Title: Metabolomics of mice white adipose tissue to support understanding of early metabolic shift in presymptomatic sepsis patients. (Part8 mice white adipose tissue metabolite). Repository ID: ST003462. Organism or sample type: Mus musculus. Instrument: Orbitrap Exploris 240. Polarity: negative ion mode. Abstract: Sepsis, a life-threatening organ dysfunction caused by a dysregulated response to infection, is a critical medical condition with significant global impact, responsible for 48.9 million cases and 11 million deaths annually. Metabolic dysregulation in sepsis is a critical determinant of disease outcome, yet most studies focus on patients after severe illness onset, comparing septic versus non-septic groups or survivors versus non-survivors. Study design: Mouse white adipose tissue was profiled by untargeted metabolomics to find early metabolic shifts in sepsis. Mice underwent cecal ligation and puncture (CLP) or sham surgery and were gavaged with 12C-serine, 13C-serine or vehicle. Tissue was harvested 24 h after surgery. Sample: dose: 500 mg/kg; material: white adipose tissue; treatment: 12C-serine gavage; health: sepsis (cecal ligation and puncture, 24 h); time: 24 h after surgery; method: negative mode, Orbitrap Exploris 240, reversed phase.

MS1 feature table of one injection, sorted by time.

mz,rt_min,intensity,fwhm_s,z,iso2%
475.376,4.02,8.5e4,3,-,-
278.049,4.02,8.4e4,4,-,-
403.008,4.02,7.5e4,6,-,-
424.235,4.02,7.3e4,3,-,-
702.096,4.02,7.2e4,5,1,-
103.920,4.02,7.0e4,57,-,-
416.201,4.02,5.5e4,4,-,-
397.276,4.02,5.3e4,3,-,-
233.051,4.02,5.3e4,5,-,-
140.150,4.02,5.0e4,5,-,-
398.006,4.02,5.0e4,5,-,-
484.189,4.02,4.9e4,4,-,-
326.206,4.02,4.9e4,3,-,-
589.369,4.02,4.7e4,3,-,-
397.215,4.02,4.3e4,4,-,-
230.047,4.02,4.2e4,4,-,-
638.309,4.02,4.0e4,3,-,-
383.233,4.02,4.0e4,5,-,-
89.941,4.02,3.8e4,6,-,-
393.202,4.02,3.5e4,3,-,-
344.038,4.02,3.5e4,5,-,-
527.163,4.02,3.4e4,3,-,-
442.017,4.02,3.4e4,6,-,-
543.158,4.02,3.3e4,5,-,-
305.870,4.02,3.0e4,46,-,-
492.223,4.02,3.0e4,3,-,-
256.119,4.02,2.9e4,5,-,-
329.083,4.02,2.8e4,4,-,-
287.076,4.02,2.7e4,6,-,-
283.077,4.04,1.4e5,5,-,-
520.375,4.04,1.3e5,3,-,-
432.011,4.04,9.0e4,5,-,-
335.228,4.04,7.5e4,4,-,-
240.076,4.04,7.5e4,4,-,-
266.023,4.04,7.4e4,4,-,-
424.217,4.04,6.4e4,3,-,-
369.189,4.04,6.3e4,3,-,-
354.067,4.04,5.7e4,5,-,-
146.931,4.04,5.1e4,70,-,-
87.925,4.04,4.9e4,34,-,-
229.937,4.04,4.8e4,9,-,-
330.072,4.04,4.7e4,6,-,-
377.223,4.04,4.0e4,4,-,-
447.205,4.04,3.9e4,4,-,-
299.058,4.04,3.9e4,3,-,-
443.220,4.04,3.7e4,3,-,-
303.071,4.04,3.7e4,3,-,-
258.085,4.04,3.4e4,4,-,-
589.942,4.04,3.4e4,6,-,-
242.091,4.04,3.3e4,4,-,-
434.011,4.04,3.1e4,7,-,-
258.073,4.04,2.6e4,5,-,-
493.211,4.05,9.6e4,4,-,-
378.212,4.05,9.2e4,3,-,-
298.050,4.05,8.6e4,6,-,-
187.861,4.05,7.6e4,8,-,-
274.038,4.05,6.9e4,5,-,-
153.900,4.05,5.1e4,8,-,-
92.920,4.05,4.9e4,7,-,-
339.838,4.05,4.5e4,9,-,-
185.845,4.05,3.4e4,9,-,-
577.942,4.05,3.2e4,6,-,-
293.082,4.05,2.8e4,5,-,-
443.004,4.06,4.2e4,4,-,-
352.053,4.06,4.0e4,6,-,-
548.939,4.06,3.7e4,8,-,-
106.944,4.06,3.5e4,28,-,-
283.060,4.06,3.4e4,4,-,-
166.051,4.06,3.0e4,6,-,-
605.938,4.06,2.8e4,4,-,-
320.864,4.07,3.4e4,28,-,-
183.848,4.08,4.6e4,8,-,-
212.882,4.09,3.4e4,14,-,-
136.863,4.11,1.3e5,31,-,-
343.995,4.11,1.0e5,21,1,-
141.912,4.11,6.3e4,34,-,-
509.797,4.11,3.4e4,14,-,-
143.884,4.12,6.9e4,29,-,-
145.881,4.13,4.2e4,27,-,-
93.909,4.13,3.4e4,27,-,-
267.887,4.13,2.7e4,11,-,-
189.871,4.14,1.1e5,14,-,-
275.919,4.14,8.6e4,27,-,-
169.907,4.14,6.9e4,14,-,-
125.899,4.14,6.6e4,144,-,-
85.947,4.14,5.1e4,10,-,-
210.879,4.14,4.4e4,27,-,-
171.879,4.14,4.1e4,27,-,-
159.860,4.14,3.8e4,9,-,-
191.867,4.14,3.0e4,9,-,-
88.933,4.14,2.8e4,33,-,-
162.893,4.18,1.1e5,29,-,-
252.916,4.18,1.0e5,27,-,-
160.893,4.18,6.3e4,47,-,-
98.907,4.18,5.1e4,24,-,-
156.895,4.18,4.9e4,71,-,-
463.793,4.18,4.4e4,12,-,-
295.882,4.18,4.0e4,27,-,-
190.888,4.18,3.9e4,47,-,-
158.893,4.18,3.6e4,67,-,-
342.825,4.18,3.6e4,10,-,-
315.864,4.18,3.3e4,13,-,-
465.787,4.19,1.3e5,28,-,-
656.715,4.19,1.2e5,12,1,14
303.913,4.19,1.1e5,27,-,-
220.909,4.19,6.5e4,27,-,-
500.785,4.19,4.7e4,12,-,-
309.856,4.19,4.7e4,29,-,-
461.795,4.19,4.6e4,19,-,-
455.758,4.19,3.2e4,29,-,-
646.687,4.19,2.8e4,11,-,-
133.907,4.20,1.2e5,25,-,-
242.887,4.20,8.4e4,27,-,-
498.785,4.20,7.9e4,12,-,-
453.786,4.20,7.9e4,85,-,-
248.904,4.22,1.1e5,28,-,-
352.854,4.22,1.1e5,12,-,-
159.894,4.22,5.3e4,134,-,-
455.787,4.22,4.7e4,27,-,-
611.718,4.22,4.4e4,12,-,-
654.720,4.22,3.3e4,12,1,-
469.781,4.22,3.0e4,11,-,-
232.859,4.22,3.0e4,58,-,-
263.866,4.23,4.5e4,86,-,-
210.884,4.23,4.4e4,19,-,-
164.895,4.25,3.6e4,45,-,-
232.930,4.27,1.2e5,6,-,-
257.914,4.27,9.2e4,89,-,-
255.936,4.27,3.7e4,4,-,-
234.956,4.27,3.0e4,3,-,-
279.954,4.27,2.7e4,3,-,-
234.928,4.29,7.4e4,5,-,-
380.886,4.29,3.9e4,3,-,-
117.019,4.31,4.9e4,4,-,-
285.853,4.36,5.2e4,14,-,-
123.878,4.37,9.7e4,28,-,-
265.890,4.37,7.3e4,28,-,-
283.856,4.37,7.2e4,14,-,-
165.844,4.37,6.6e4,17,-,-
230.843,4.37,6.0e4,14,-,-
240.872,4.37,5.5e4,27,-,-
253.965,4.37,4.2e4,11,-,-
157.863,4.37,4.1e4,27,-,-
119.908,4.37,3.5e4,7,-,-
203.844,4.37,3.2e4,19,-,-
293.885,4.38,1.2e5,25,-,-
213.873,4.38,1.0e5,27,-,-
137.036,4.38,8.1e4,4,-,-
199.805,4.38,4.8e4,18,-,-
122.894,4.49,5.7e4,177,-,-
103.040,4.49,4.3e4,19,-,-
191.020,4.50,4.1e4,24,-,-
193.944,4.52,1.0e5,3,-,-
203.973,4.52,7.5e4,3,-,-
219.009,4.52,6.0e4,3,-,-
250.911,4.52,5.9e4,3,-,-
231.899,4.52,5.7e4,3,-,-
305.921,4.52,4.9e4,3,-,-
260.940,4.52,4.9e4,3,-,-
185.962,4.52,4.6e4,3,-,-
235.938,4.52,4.4e4,4,-,-
225.909,4.52,4.1e4,3,-,-
393.893,4.52,3.5e4,3,-,-
195.941,4.52,2.8e4,3,-,-
250.922,4.56,1.0e5,3,-,-
296.956,4.56,6.7e4,2,-,-
403.904,4.61,1.3e5,2,-,-
405.901,4.61,1.2e5,3,-,-
342.987,4.61,1.0e5,3,-,-
371.921,4.61,8.1e4,2,-,-
390.933,4.61,7.3e4,3,-,-
445.943,4.61,6.0e4,2,-,-
365.932,4.61,5.7e4,3,-,-
375.961,4.61,5.6e4,3,-,-
407.898,4.61,4.1e4,2,-,-
112.988,4.61,3.1e4,10,-,-
359.031,4.62,8.6e4,3,-,-
200.056,4.62,5.2e4,3,-,-
385.989,4.62,4.1e4,3,-,-
210.885,4.69,4.6e4,20,-,-
137.036,4.69,3.6e4,19,-,-
267.848,4.73,4.6e4,78,-,-
161.045,4.74,4.5e4,10,-,-
98.907,4.74,4.4e4,28,-,-
228.960,4.74,2.9e4,61,-,-
305.860,4.75,2.7e4,58,-,-
212.882,4.79,4.1e4,30,-,-
533.775,4.86,4.9e4,25,-,-
255.861,4.86,2.6e4,16,-,-
173.876,4.89,3.1e4,19,-,-
724.703,4.89,2.6e4,13,-,-
148.879,4.91,9.8e4,26,-,-
228.846,4.91,7.8e4,25,-,-
285.853,4.91,4.7e4,19,-,-
119.907,4.91,4.3e4,4,-,-
210.879,4.91,4.0e4,18,-,-
185.875,4.91,3.6e4,25,-,-
247.885,4.91,2.8e4,50,-,-
257.819,4.94,8.6e4,74,-,-
100.953,4.95,2.9e4,168,-,-
556.720,4.96,3.8e4,26,-,-
157.899,4.97,5.4e4,16,-,-
203.886,4.97,4.8e4,17,-,-
201.889,5.00,1.0e5,18,-,-
128.871,5.00,2.7e4,13,-,-
247.962,5.03,4.8e4,23,-,-
427.915,5.06,8.1e4,3,-,-
429.912,5.06,7.6e4,3,-,-
335.061,5.06,7.1e4,2,-,-
512.929,5.06,4.9e4,3,-,-
414.945,5.06,4.8e4,3,-,-
168.836,5.10,7.9e4,53,-,-
227.905,5.10,6.5e4,6,-,-
165.844,5.12,7.9e4,25,-,-
229.902,5.12,4.7e4,18,-,-
179.842,5.13,2.9e4,26,-,-
521.774,5.15,5.2e4,64,-,-
534.780,5.15,2.9e4,50,-,-
150.876,5.16,4.1e4,26,-,-
191.867,5.16,2.6e4,24,-,-
369.976,5.18,7.6e4,3,-,-
144.923,5.19,1.4e5,16,-,-
148.879,5.19,1.2e5,27,-,-
173.926,5.19,1.2e5,16,-,-
197.808,5.19,1.0e5,26,-,-
195.811,5.19,9.7e4,25,-,-
359.947,5.19,9.6e4,3,-,-
85.947,5.19,7.3e4,9,-,-
119.908,5.19,7.1e4,7,-,-
199.805,5.19,5.9e4,25,-,-
361.944,5.19,5.1e4,3,-,-
380.005,5.19,4.5e4,3,-,-
285.853,5.19,4.5e4,17,-,-
115.921,5.19,4.0e4,7,-,-
134.895,5.19,3.8e4,15,-,-
232.859,5.19,3.1e4,24,-,-
335.007,5.19,2.9e4,3,-,-
133.907,5.20,1.0e5,27,-,-
283.856,5.20,7.0e4,27,-,-
230.843,5.20,6.4e4,25,-,-
285.909,5.20,4.5e4,83,-,-
223.840,5.20,3.6e4,61,-,-
185.884,5.21,4.7e4,58,-,-
255.822,5.22,8.8e4,75,-,-
171.879,5.22,4.4e4,26,-,-
159.860,5.22,2.6e4,24,-,-
259.816,5.24,3.7e4,52,-,-
195.874,5.24,2.9e4,27,-,-
187.873,5.26,1.3e5,26,-,-
142.051,5.26,7.1e4,3,-,-
500.785,5.26,3.1e4,25,-,-
157.863,5.27,3.9e4,25,-,-
408.789,5.27,3.6e4,20,-,-
242.887,5.28,8.4e4,25,-,-
375.843,5.28,3.7e4,27,-,-
227.902,5.28,3.0e4,9,-,-
238.875,5.32,1.4e5,26,-,-
228.846,5.32,8.7e4,26,-,-
157.899,5.32,6.5e4,25,-,-
169.925,5.32,5.7e4,24,-,-
240.872,5.32,5.6e4,26,-,-
289.934,5.32,5.2e4,24,-,-
185.875,5.32,4.5e4,24,-,-
101.934,5.32,2.9e4,30,-,-
177.845,5.33,2.9e4,19,-,-
318.798,5.34,4.9e4,25,-,-
242.852,5.34,4.0e4,30,-,-
210.867,5.36,3.2e4,22,-,-
297.827,5.37,6.0e4,26,-,-
404.846,5.37,4.2e4,19,-,-
340.836,5.37,3.2e4,23,-,-
349.837,5.38,4.5e4,19,-,-
338.859,5.39,1.1e5,86,-,-
554.720,5.39,6.1e4,35,-,-
466.817,5.39,3.6e4,46,-,-
420.841,5.39,3.0e4,24,-,-
159.897,5.40,3.2e4,14,-,-
183.848,5.42,1.3e5,19,-,-
482.790,5.42,7.6e4,35,-,-
316.801,5.42,7.3e4,19,-,-
174.865,5.42,3.4e4,48,-,-
275.906,5.42,2.9e4,24,-,-
197.890,5.43,1.2e5,19,-,-
170.833,5.43,1.1e5,56,-,-
153.900,5.43,1.1e5,19,-,-
189.858,5.43,1.0e5,28,-,-
320.886,5.43,8.2e4,55,-,-
248.887,5.43,7.6e4,27,-,-
238.858,5.43,7.5e4,29,-,-
265.851,5.43,6.9e4,74,-,-
472.834,5.43,3.6e4,26,-,-
324.835,5.43,3.3e4,8,-,-
252.830,5.43,3.1e4,23,-,-
235.858,5.43,3.0e4,26,-,-
250.884,5.43,2.9e4,14,-,-
224.895,5.44,6.2e4,25,-,-
234.924,5.44,5.0e4,26,-,-
484.789,5.44,4.9e4,68,-,-
233.861,5.44,4.5e4,26,-,-
144.067,5.44,3.3e4,3,-,-
227.879,5.44,2.7e4,59,-,-
486.787,5.44,2.6e4,18,-,-
231.871,5.45,1.0e5,78,-,-
476.776,5.45,5.4e4,27,-,-
243.890,5.45,5.1e4,31,-,-
298.835,5.45,4.2e4,25,-,-
246.965,5.45,3.7e4,78,-,-
262.858,5.45,3.0e4,10,-,-
214.880,5.45,2.6e4,10,-,-
656.715,5.46,1.1e5,19,-,-
213.915,5.46,1.0e5,25,-,-
340.854,5.46,3.8e4,60,-,-
599.718,5.46,3.5e4,9,-,-
325.833,5.46,3.1e4,26,-,-
534.805,5.46,2.6e4,34,-,-
123.878,5.48,1.0e5,26,-,-
203.886,5.48,8.0e4,25,-,-
143.884,5.48,6.7e4,25,-,-
279.906,5.48,6.3e4,26,-,-
253.919,5.48,3.4e4,30,-,-
523.775,5.48,2.7e4,35,-,-
219.951,5.48,2.7e4,26,-,-
195.913,5.49,2.6e4,34,-,-
146.935,5.50,4.1e4,56,-,-
473.988,5.51,8.9e4,4,-,-
324.007,5.51,3.8e4,4,-,-
111.020,5.51,2.8e4,33,-,-
89.941,5.51,2.8e4,12,-,-
229.937,5.52,1.4e5,3,-,-
255.045,5.52,1.3e5,3,-,-
157.931,5.52,1.3e5,3,-,-
143.952,5.52,1.2e5,3,-,-
458.153,5.52,1.2e5,3,-,-
766.040,5.52,1.2e5,3,-,-
185.947,5.52,1.1e5,3,-,-
429.977,5.52,9.6e4,4,-,-
299.919,5.52,8.5e4,6,-,-
175.942,5.52,8.4e4,3,-,-
265.023,5.52,7.9e4,4,-,-
113.989,5.52,7.2e4,5,-,-
508.009,5.52,6.9e4,3,-,-
309.984,5.52,6.8e4,4,-,-
346.007,5.52,6.1e4,3,-,-
186.934,5.52,6.1e4,3,-,-
189.940,5.52,6.0e4,3,-,-
449.172,5.52,5.8e4,2,-,-
392.146,5.52,5.6e4,3,-,-
191.020,5.52,5.5e4,3,-,-
465.955,5.52,5.5e4,4,-,-
340.008,5.52,5.0e4,3,-,-
290.057,5.52,5.0e4,3,-,-
118.993,5.52,5.0e4,5,-,-
141.936,5.52,4.7e4,4,-,-
659.093,5.52,3.7e4,4,-,-
201.071,5.52,3.5e4,4,-,-
142.944,5.52,2.9e4,3,-,-
167.066,5.52,2.7e4,10,-,-
591.106,5.53,1.4e5,3,1,-
302.080,5.53,1.3e5,3,-,-
240.109,5.53,1.3e5,3,-,-
262.018,5.53,1.3e5,4,-,-
460.214,5.53,1.2e5,3,-,-
316.057,5.53,1.2e5,3,-,-
288.091,5.53,1.2e5,4,-,-
305.989,5.53,1.0e5,4,-,-
279.057,5.53,1.0e5,3,-,-
362.875,5.53,1.0e5,13,-,-
718.230,5.53,9.9e4,3,-,-
325.014,5.53,9.9e4,4,-,-
272.047,5.53,9.0e4,4,-,-
306.028,5.53,8.6e4,4,-,-
322.998,5.53,7.7e4,3,-,-
684.279,5.53,7.6e4,3,-,-
399.171,5.53,7.3e4,3,-,-
640.253,5.53,6.8e4,3,-,-
301.989,5.53,6.5e4,3,-,-
295.999,5.53,6.2e4,3,-,-
316.018,5.53,5.4e4,3,-,-
334.097,5.53,4.7e4,3,-,-
361.071,5.53,4.7e4,3,-,-
786.218,5.53,4.6e4,3,-,-
324.065,5.53,4.5e4,3,-,-
343.008,5.53,4.3e4,3,-,-
264.015,5.53,4.3e4,3,-,-
199.007,5.53,4.2e4,5,-,-
474.976,5.53,3.9e4,3,-,-
203.087,5.53,3.7e4,5,-,-
260.096,5.53,3.5e4,3,-,-
327.011,5.53,3.4e4,3,-,-
335.042,5.54,1.3e5,4,-,-
548.133,5.54,1.3e5,4,-,-
433.133,5.54,1.2e5,3,-,-
513.130,5.54,1.1e5,3,-,-
557.155,5.54,1.1e5,3,-,-
91.004,5.54,7.0e4,451,-,-
442.156,5.54,6.2e4,2,-,-
378.008,5.54,5.9e4,3,-,-
344.007,5.54,5.3e4,4,-,-
367.027,5.54,5.1e4,4,-,-
454.027,5.54,3.7e4,5,-,-
